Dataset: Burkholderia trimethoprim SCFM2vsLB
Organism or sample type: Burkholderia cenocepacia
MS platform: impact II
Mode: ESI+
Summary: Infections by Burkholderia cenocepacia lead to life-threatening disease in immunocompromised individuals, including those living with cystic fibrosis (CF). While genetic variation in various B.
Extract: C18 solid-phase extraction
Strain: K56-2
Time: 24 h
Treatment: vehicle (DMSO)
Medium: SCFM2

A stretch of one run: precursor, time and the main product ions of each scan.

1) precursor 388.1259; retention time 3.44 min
<peaks>
{86.096, 48}
{209.046, 113}
{254.068, 967}
{388.126, 999}
</peaks>

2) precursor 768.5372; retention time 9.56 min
<peaks>
{376.260, 399}
{393.286, 134}
{398.242, 999}
{582.859, 31}
</peaks>

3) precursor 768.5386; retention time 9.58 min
<peaks>
{376.260, 409}
{393.286, 143}
{395.234, 80}
{398.241, 999}
{404.239, 40}
{582.858, 55}
</peaks>

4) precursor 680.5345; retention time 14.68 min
<peaks>
{231.143, 95}
{350.258, 546}
{353.266, 999}
{515.396, 244}
</peaks>

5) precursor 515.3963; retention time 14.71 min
<peaks>
{112.028, 316}
{131.002, 171}
{223.049, 292}
{231.143, 455}
{295.194, 209}
{313.205, 153}
{331.216, 108}
{350.258, 999}
{387.242, 206}
{515.395, 371}
</peaks>

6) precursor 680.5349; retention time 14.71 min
<peaks>
{231.143, 103}
{350.258, 572}
{353.267, 999}
{387.242, 21}
{515.396, 247}
</peaks>

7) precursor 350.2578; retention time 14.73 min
<peaks>
{95.085, 137}
{112.028, 389}
{131.001, 999}
{295.194, 644}
{313.205, 493}
{350.258, 970}
</peaks>

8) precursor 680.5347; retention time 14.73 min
<peaks>
{115.086, 23}
{231.143, 106}
{350.258, 551}
{353.266, 999}
{515.395, 226}
</peaks>

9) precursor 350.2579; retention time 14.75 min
<peaks>
{71.085, 82}
{112.028, 405}
{131.002, 999}
{295.194, 596}
{313.205, 492}
{350.257, 856}
</peaks>

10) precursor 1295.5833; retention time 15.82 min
<peaks>
{637.306, 83}
{659.287, 999}
{660.289, 340}
{975.454, 34}
{977.937, 120}
{1293.589, 94}
{1295.582, 461}
</peaks>

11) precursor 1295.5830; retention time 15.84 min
<peaks>
{637.306, 69}
{659.287, 999}
{660.290, 346}
{977.936, 183}
{1293.596, 63}
{1295.585, 487}
</peaks>

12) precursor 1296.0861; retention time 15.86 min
<peaks>
{637.305, 56}
{659.287, 999}
{660.291, 339}
{975.460, 25}
{977.937, 225}
{1293.604, 36}
</peaks>

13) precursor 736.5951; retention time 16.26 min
<peaks>
{245.159, 49}
{378.289, 376}
{381.297, 999}
{557.441, 191}
</peaks>

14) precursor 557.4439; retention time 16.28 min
<peaks>
{71.085, 45}
{85.101, 65}
{112.028, 400}
{245.159, 921}
{323.226, 210}
{341.236, 204}
{378.289, 999}
{415.274, 239}
{557.442, 727}
</peaks>

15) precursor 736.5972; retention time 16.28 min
<peaks>
{245.159, 38}
{378.289, 373}
{381.297, 999}
{557.443, 167}
</peaks>

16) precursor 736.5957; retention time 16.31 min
<peaks>
{245.159, 43}
{378.289, 403}
{381.297, 999}
{557.442, 187}
</peaks>

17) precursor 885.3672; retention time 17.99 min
<peaks>
{91.055, 170}
{119.086, 999}
{377.055, 91}
{495.134, 35}
{571.167, 27}
{649.211, 50}
{689.243, 59}
{767.287, 46}
{885.366, 568}
</peaks>
